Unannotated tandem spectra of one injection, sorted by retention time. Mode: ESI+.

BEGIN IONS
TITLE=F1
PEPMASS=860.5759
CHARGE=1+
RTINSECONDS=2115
97.9761 43
120.9653 132
134.9147 45
167.0409 56
184.0717 282
207.9965 999
281.3415 52
502.8551 67
528.1235 47
554.9141 55
653.5483 129
675.5223 330
773.5048 248
END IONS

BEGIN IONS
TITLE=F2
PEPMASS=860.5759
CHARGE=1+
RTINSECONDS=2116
207.9723 95
475.3647 60
503.2801 48
504.2262 61
653.7478 222
674.6040 47
675.6024 999
688.4899 42
762.3983 61
772.5707 63
773.5996 490
800.6598 40
824.8977 61
842.5062 407
END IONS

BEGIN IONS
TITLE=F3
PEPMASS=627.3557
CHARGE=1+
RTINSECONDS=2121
195.0459 334
269.2473 47
341.2683 999
341.9008 40
343.3062 49
442.2520 42
564.5930 50
567.4061 83
569.2966 69
608.5165 49
609.5758 87
610.5364 51
END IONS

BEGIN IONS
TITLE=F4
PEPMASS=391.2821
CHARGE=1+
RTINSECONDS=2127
71.0949 128
113.0695 335
148.9771 999
166.9460 213
261.0100 232
279.1642 933
373.3273 57
END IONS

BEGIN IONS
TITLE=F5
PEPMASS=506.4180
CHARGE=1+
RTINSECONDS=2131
155.0161 134
171.0867 59
409.4069 62
443.2440 142
446.4404 107
447.4192 41
448.4406 55
460.7115 61
461.3472 999
488.3985 466
489.3600 152
END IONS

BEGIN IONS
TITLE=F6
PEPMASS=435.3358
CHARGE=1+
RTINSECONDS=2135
95.0841 43
98.9837 999
109.1004 48
123.1160 50
149.0221 150
150.0256 104
208.9534 53
210.9481 189
212.9451 40
END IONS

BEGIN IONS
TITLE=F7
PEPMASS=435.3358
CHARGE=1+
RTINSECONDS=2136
85.0934 456
99.1337 250
100.1075 120
127.0812 661
128.0943 478
141.0810 719
142.0970 584
143.1229 218
149.9949 73
151.0352 79
275.1306 353
276.1546 779
277.1514 996
288.9692 368
290.1978 999
291.1456 998
294.1657 204
295.2479 316
304.9593 71
308.2323 301
309.2193 268
320.9745 216
322.9621 559
325.0126 171
372.2993 90
375.4524 196
377.3058 74
417.3542 806
END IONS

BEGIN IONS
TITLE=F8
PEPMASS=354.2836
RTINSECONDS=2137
103.0606 999
175.0666 778
309.3075 42
336.3617 85
337.2246 379
END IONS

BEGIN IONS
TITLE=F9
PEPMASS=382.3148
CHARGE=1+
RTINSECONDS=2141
103.0795 999
175.0605 543
322.3738 51
337.2767 260
346.2688 72
364.3223 427
365.3836 129
END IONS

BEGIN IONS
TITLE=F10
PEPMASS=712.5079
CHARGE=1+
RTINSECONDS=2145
154.8707 424
201.2443 169
211.1318 222
263.1332 243
266.3002 157
301.3027 273
320.2385 327
376.2829 385
393.3645 203
394.3009 221
449.2749 219
450.2924 453
456.3706 234
527.5317 211
576.5118 999
602.3908 255
614.4219 253
621.4828 157
649.6219 425
652.4373 222
654.4907 217
656.5295 158
667.1194 271
667.7499 272
677.3113 177
693.9543 291
694.6930 977
695.6803 476
END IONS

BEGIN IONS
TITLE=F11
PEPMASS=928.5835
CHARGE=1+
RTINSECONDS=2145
286.9888 999
287.9919 141
304.9991 41
END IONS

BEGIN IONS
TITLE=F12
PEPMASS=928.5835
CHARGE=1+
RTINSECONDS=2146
286.9348 348
287.8947 64
623.5559 999
664.5514 50
END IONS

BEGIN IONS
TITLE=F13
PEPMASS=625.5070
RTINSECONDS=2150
145.1191 230
169.1418 166
171.1462 166
174.1301 147
197.0948 135
199.1624 172
211.1672 167
212.2224 143
215.1183 147
227.2158 145
240.1625 194
241.1195 139
295.1123 141
313.2505 999
314.2469 940
315.3631 354
339.2317 330
341.2999 166
367.3070 173
368.2825 225
369.2819 402
440.4121 251
495.3018 175
562.5703 184
565.4705 229
569.4845 166
607.4529 727
608.3550 253
END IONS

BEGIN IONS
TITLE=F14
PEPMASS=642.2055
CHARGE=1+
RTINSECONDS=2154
100.1116 43
149.0443 43
223.0623 136
225.0414 60
237.0776 474
281.0502 153
285.0082 293
299.0600 209
341.0162 120
355.0677 999
359.0257 153
371.0949 41
429.0888 67
END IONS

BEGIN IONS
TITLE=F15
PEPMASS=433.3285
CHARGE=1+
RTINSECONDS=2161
85.1196 281
99.0882 152
127.0725 551
141.0632 651
148.9643 103
275.1244 939
289.0972 999
293.1553 237
307.1697 223
END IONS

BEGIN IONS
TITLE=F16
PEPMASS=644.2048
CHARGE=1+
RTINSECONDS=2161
223.0141 115
223.9968 40
355.0889 136
356.0775 97
357.0722 236
371.1258 186
372.1202 143
373.0983 351
445.1184 59
446.1865 61
447.1383 224
579.2593 67
594.5503 132
595.1786 999
609.1925 186
END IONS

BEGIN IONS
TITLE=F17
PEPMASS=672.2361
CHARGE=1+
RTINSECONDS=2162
223.0888 136
355.0637 487
356.0729 332
357.0835 756
371.0769 352
372.1359 244
373.0865 698
431.2317 55
445.0904 145
446.1467 104
447.1488 426
574.5729 44
579.1547 152
594.2959 211
595.1819 999
609.1224 235
END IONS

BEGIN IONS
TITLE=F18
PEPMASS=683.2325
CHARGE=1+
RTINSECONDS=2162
264.3107 199
307.2053 130
311.3029 124
326.3475 129
377.2858 140
411.0986 140
497.3991 125
498.4003 692
532.8549 129
551.5338 128
553.3859 231
585.6428 309
589.4911 127
595.6095 135
601.7151 182
605.6121 126
609.5679 147
619.5225 301
620.6225 261
624.4685 889
625.5622 257
637.4032 222
638.3898 904
639.7173 143
647.3320 169
664.6196 274
665.4659 999
666.4659 471
END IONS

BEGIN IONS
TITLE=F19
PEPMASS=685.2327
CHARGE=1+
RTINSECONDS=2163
340.9850 130
342.0534 152
355.0812 163
356.1630 125
429.0958 527
430.0934 999
446.3072 41
587.5723 80
609.5347 62
625.5634 45
627.5026 43
629.4261 295
666.6340 88
667.6308 191
END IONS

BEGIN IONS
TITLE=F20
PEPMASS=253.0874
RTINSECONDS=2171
137.0702 50
165.1095 46
168.9846 98
177.1002 45
193.0849 243
195.0049 726
196.0860 67
197.1698 101
207.1066 116
210.2322 54
211.0561 749
217.1461 184
235.1259 999
236.2891 78
END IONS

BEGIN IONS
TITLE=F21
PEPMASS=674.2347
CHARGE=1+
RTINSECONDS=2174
223.0702 89
224.9810 61
354.9928 100
356.1292 83
357.0187 537
358.0157 291
359.0189 321
370.9748 83
372.1533 136
373.0762 470
374.1110 160
375.1454 235
446.2399 54
447.1635 154
448.0918 141
449.1198 180
581.1588 127
594.8319 47
596.3289 211
597.1601 999
611.2299 211
655.6407 69
656.6108 120
657.5530 127
END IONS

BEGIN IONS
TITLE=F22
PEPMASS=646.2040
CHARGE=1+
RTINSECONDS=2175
225.0751 65
356.0885 50
357.0508 181
358.1283 69
359.0639 116
372.0454 61
373.1248 196
374.0902 121
375.0673 159
447.1823 122
448.1525 61
449.0837 141
581.0550 53
595.4066 40
597.0727 999
611.2825 187
628.6431 62
END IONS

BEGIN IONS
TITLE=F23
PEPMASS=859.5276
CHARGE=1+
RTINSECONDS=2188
313.2416 58
343.2752 70
599.5146 999
674.5710 172
772.5465 105
841.6115 74
END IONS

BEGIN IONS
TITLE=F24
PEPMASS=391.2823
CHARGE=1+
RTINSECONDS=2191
113.0773 322
148.9865 999
166.9610 209
261.1187 180
279.0994 907
373.3833 71
END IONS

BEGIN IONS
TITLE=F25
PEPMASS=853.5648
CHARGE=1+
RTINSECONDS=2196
231.0421 458
286.9379 91
313.2079 132
387.2095 366
461.2957 125
523.3525 157
525.4733 439
538.6905 90
566.4636 133
596.6371 147
597.4342 243
609.3467 114
623.5747 999
624.5039 177
648.4757 115
659.3103 107
668.6293 547
681.5647 197
699.6620 138
712.7861 94
742.6294 104
752.5530 163
759.6882 110
771.8279 106
772.7960 117
808.5950 283
835.4323 858
836.4271 152
END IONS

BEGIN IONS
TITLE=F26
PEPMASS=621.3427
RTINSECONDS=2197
161.0556 47
225.0203 148
229.0504 95
239.0477 163
281.1949 53
337.2065 142
351.2191 40
415.2002 999
416.1976 54
433.1564 52
509.2015 102
565.3139 376
END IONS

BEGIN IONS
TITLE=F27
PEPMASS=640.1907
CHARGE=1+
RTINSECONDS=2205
281.0445 935
283.1535 67
297.0361 999
298.0914 62
299.0316 312
311.2339 92
313.3041 62
341.3995 43
355.0305 536
371.1882 151
373.1385 133
383.3397 48
455.4091 125
505.4381 46
535.3198 56
559.4637 166
576.5768 188
577.5656 193
580.5073 45
582.4305 135
583.3459 554
584.3443 119
593.9026 102
594.6817 104
595.3131 643
621.5414 170
622.4318 387
623.4974 95
END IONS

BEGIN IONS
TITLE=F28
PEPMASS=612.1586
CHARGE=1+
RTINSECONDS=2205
100.1116 78
149.0441 201
151.0414 63
221.0829 325
222.0819 70
223.0790 115
239.0942 122
241.0909 68
281.0491 135
282.0495 43
283.0465 98
285.0079 280
286.0076 127
287.0054 191
299.0605 161
300.0619 65
301.0558 108
346.9734 57
355.0675 559
356.0679 365
357.0656 999
400.9837 55
402.9807 163
417.0325 93
420.9898 58
END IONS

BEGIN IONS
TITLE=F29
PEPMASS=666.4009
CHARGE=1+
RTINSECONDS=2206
147.1160 50
184.0723 41
215.1421 68
223.0504 229
271.2037 105
279.1126 205
335.1739 82
433.1509 308
453.1202 242
509.1816 483
565.2408 54
621.3061 999
END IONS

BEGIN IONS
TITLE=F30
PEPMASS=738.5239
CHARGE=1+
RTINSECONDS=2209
198.9176 154
263.2360 108
266.3336 77
301.2326 77
313.3818 141
319.3544 143
375.2398 535
465.3679 70
475.4682 82
483.3214 110
553.5968 147
557.9953 69
564.5469 101
566.5679 342
597.4615 997
602.6051 266
603.5917 70
633.5293 73
637.3894 72
639.4520 150
640.5508 210
657.6222 189
675.5753 366
682.6396 123
693.6539 471
694.6273 95
720.6051 999
721.4844 177
END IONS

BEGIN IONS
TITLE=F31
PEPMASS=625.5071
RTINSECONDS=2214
131.0550 118
142.9899 135
145.0510 126
157.0444 142
159.1185 155
169.0387 150
171.0672 155
173.1177 120
183.1337 142
185.1099 189
187.1278 122
199.0848 130
201.0851 175
211.1534 125
213.1031 162
239.2448 272
240.2491 168
293.2192 126
295.2315 130
312.2004 135
313.2595 999
314.2692 929
315.3537 312
339.3691 233
367.2806 166
368.2928 278
369.2915 143
607.6407 159
END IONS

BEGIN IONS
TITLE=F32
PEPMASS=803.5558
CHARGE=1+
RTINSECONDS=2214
90.9764 41
184.0721 999
185.0759 70
188.8907 53
219.1729 791
220.1761 477
221.1793 132
583.3635 40
679.5081 40
714.5138 43
END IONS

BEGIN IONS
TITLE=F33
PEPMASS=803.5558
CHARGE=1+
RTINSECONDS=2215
203.0580 82
204.1002 55
219.1125 999
220.0762 783
221.0898 207
561.3467 49
618.4900 51
674.3573 53
729.7159 74
730.5063 142
784.7653 40
785.8569 288
786.5481 566
END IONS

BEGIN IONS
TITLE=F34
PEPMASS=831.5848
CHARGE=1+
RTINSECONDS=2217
203.0490 101
204.0418 82
219.1114 999
220.0997 736
221.0783 178
637.3649 100
646.6611 60
771.6807 44
813.7493 132
END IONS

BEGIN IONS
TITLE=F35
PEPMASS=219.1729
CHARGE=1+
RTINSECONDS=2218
95.0931 205
97.1041 48
109.0866 52
123.8383 55
135.1244 216
153.0312 94
158.9975 235
160.0759 42
162.1752 126
163.1942 737
178.0825 172
185.1680 62
186.1729 131
191.1763 276
192.0012 85
201.1627 860
202.1115 86
203.2054 999
END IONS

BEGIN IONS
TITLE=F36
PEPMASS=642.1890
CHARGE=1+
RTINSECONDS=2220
194.9740 219
223.0754 146
281.0667 531
282.0185 200
283.0522 432
297.0807 523
298.0438 138
299.1410 642
301.1483 180
313.2056 130
355.1530 506
356.0887 174
357.1713 212
371.1154 564
373.1017 157
375.0906 157
445.2070 369
561.5974 204
578.7664 221
579.5350 163
593.1380 864
596.5043 540
597.1956 999
598.1545 123
607.4967 124
623.5281 260
624.3951 616
625.4750 190
END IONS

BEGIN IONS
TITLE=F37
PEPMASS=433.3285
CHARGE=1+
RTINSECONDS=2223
85.0989 232
99.0971 112
127.0629 422
141.0820 521
148.9760 201
275.0781 956
289.1151 999
293.1481 157
307.1470 140
END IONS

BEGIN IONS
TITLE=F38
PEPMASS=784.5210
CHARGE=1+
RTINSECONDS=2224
184.0633 347
208.0248 48
437.4865 96
565.4677 84
566.4999 82
577.6920 60
586.0022 53
599.6029 999
643.6301 195
649.5306 46
685.6628 44
721.0275 40
721.7064 40
725.6306 73
765.9949 53
766.6736 236
767.4778 103
769.6400 48
END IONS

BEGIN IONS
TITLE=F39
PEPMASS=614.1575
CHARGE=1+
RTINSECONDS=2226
281.0190 161
282.1771 42
283.0417 167
297.0383 169
298.2367 98
299.1230 190
300.0167 59
301.1038 82
313.2975 45
355.0399 107
356.0614 91
357.0619 255
358.0805 102
359.1073 131
373.1042 67
415.3103 62
533.3459 82
550.4693 46
551.4731 216
553.4637 48
554.3928 63
568.5051 76
569.4609 116
579.3682 56
594.8659 84
595.6937 74
596.4773 355
597.2036 999
END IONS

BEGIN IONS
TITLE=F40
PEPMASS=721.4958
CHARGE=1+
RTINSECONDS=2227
184.0082 650
295.1831 71
437.3732 116
467.5016 83
481.6995 94
483.3661 85
519.3390 73
529.2849 116
536.4677 174
549.4631 228
578.7330 212
587.4407 80
591.4551 148
595.5717 722
597.4393 142
616.2631 132
622.5383 154
623.8585 199
647.5740 92
658.5073 85
661.6987 246
662.4774 212
663.4657 234
676.2242 147
676.8309 124
703.6484 999
704.6992 144
711.1980 269
END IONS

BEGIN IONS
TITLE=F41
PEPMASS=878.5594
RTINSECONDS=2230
220.0962 178
286.9958 699
479.2707 181
550.5282 227
558.3389 255
573.6571 178
624.5654 176
634.7860 190
679.5800 194
693.5570 930
703.5999 170
706.7618 269
737.9550 295
743.4098 190
748.6769 205
753.4856 181
758.4125 294
791.6112 999
803.0295 335
805.3470 296
815.7511 400
818.3823 525
820.8358 260
822.5399 190
833.4487 305
842.5365 343
860.8351 947
861.6770 452
END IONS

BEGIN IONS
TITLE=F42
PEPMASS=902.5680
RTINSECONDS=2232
286.9340 999
455.7050 59
456.5271 59
469.4526 119
470.4304 46
599.8169 43
639.5730 70
642.6638 42
647.4200 92
842.6790 169
844.0226 86
844.7676 211
866.7992 45
884.7578 151
885.8176 49
END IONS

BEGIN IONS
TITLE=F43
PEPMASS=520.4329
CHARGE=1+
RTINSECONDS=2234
123.0983 53
267.2483 46
281.2238 47
390.3076 64
439.3341 125
457.2975 220
460.4372 62
475.3744 999
484.5202 41
502.4044 491
503.3642 442
504.2195 51
END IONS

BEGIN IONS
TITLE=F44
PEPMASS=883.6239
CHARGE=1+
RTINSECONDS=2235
100.1116 202
265.0074 44
283.0174 999
284.0213 316
285.0222 243
313.2723 162
314.2749 79
367.2611 85
601.5072 84
623.4897 200
END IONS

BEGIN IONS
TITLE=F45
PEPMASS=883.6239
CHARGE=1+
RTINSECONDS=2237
282.9796 98
601.6050 53
621.5480 78
622.6189 170
623.5372 999
624.5039 103
641.5649 41
698.7408 54
865.5737 98
END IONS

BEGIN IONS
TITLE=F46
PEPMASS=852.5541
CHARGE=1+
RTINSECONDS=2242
267.1438 68
313.2994 121
386.1177 91
402.3685 72
421.3976 67
522.8209 67
523.7397 89
565.5306 145
616.6293 100
623.6023 114
624.6487 207
653.6166 87
667.5487 828
680.5599 113
698.6058 196
711.7513 108
729.0903 67
751.6178 159
765.6233 179
767.5681 135
771.7777 177
789.7166 197
794.0991 308
794.8750 371
807.6305 71
808.4153 90
834.6512 999
835.6277 273
END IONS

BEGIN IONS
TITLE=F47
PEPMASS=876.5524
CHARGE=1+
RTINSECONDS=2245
184.0349 296
269.1878 184
310.0784 203
313.2207 158
423.1573 218
464.4017 202
567.4147 158
577.5922 173
590.6796 213
595.6630 151
599.5015 156
615.6448 243
616.6576 266
632.5988 636
657.8002 199
691.7770 526
700.3746 161
704.6362 299
723.9155 153
765.5297 185
789.4830 797
800.6593 237
818.5206 349
822.7103 158
829.8154 177
831.6385 356
858.7183 999
859.6875 710
END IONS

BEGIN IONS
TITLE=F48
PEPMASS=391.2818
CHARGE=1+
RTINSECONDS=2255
113.1014 384
148.9658 955
167.0004 196
260.9732 267
279.0977 999
373.3615 83
END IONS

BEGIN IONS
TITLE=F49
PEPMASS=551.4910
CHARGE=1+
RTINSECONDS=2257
121.0490 109
123.1494 154
135.0324 190
136.1034 82
137.0541 168
138.0491 80
139.0965 57
149.0869 97
150.1345 65
151.1500 60
165.0781 54
219.1491 263
220.2238 240
221.1386 95
237.2010 840
238.1661 999
239.1566 764
240.1628 508
241.1902 118
293.2026 77
294.1665 141
295.2175 54
313.2528 96
314.3532 127
315.3671 61
476.5448 135
477.5491 129
533.4916 93
END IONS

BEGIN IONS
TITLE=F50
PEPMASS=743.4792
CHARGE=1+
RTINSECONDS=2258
194.9278 906
549.5316 724
571.5145 999
589.4891 103
END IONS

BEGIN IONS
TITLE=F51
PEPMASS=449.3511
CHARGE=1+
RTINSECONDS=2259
85.0824 391
86.0855 164
99.1004 264
100.0772 141
141.0978 812
142.0481 741
143.0714 201
148.9695 65
150.0913 74
167.0816 42
289.2805 294
290.1179 717
291.1552 670
307.1939 231
308.1666 807
309.1522 999
313.3257 331
389.3598 64
393.1880 225
404.3524 79
430.7084 68
431.3989 318
432.4869 46
END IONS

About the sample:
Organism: Mus musculus
Acquired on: LTQ Orbitrap Velos Pro
Method: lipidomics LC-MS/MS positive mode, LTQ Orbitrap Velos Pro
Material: lung
Time: 4 days
Title: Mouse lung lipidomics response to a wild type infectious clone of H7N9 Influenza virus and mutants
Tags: omics, lipidomics, H7N9
Repository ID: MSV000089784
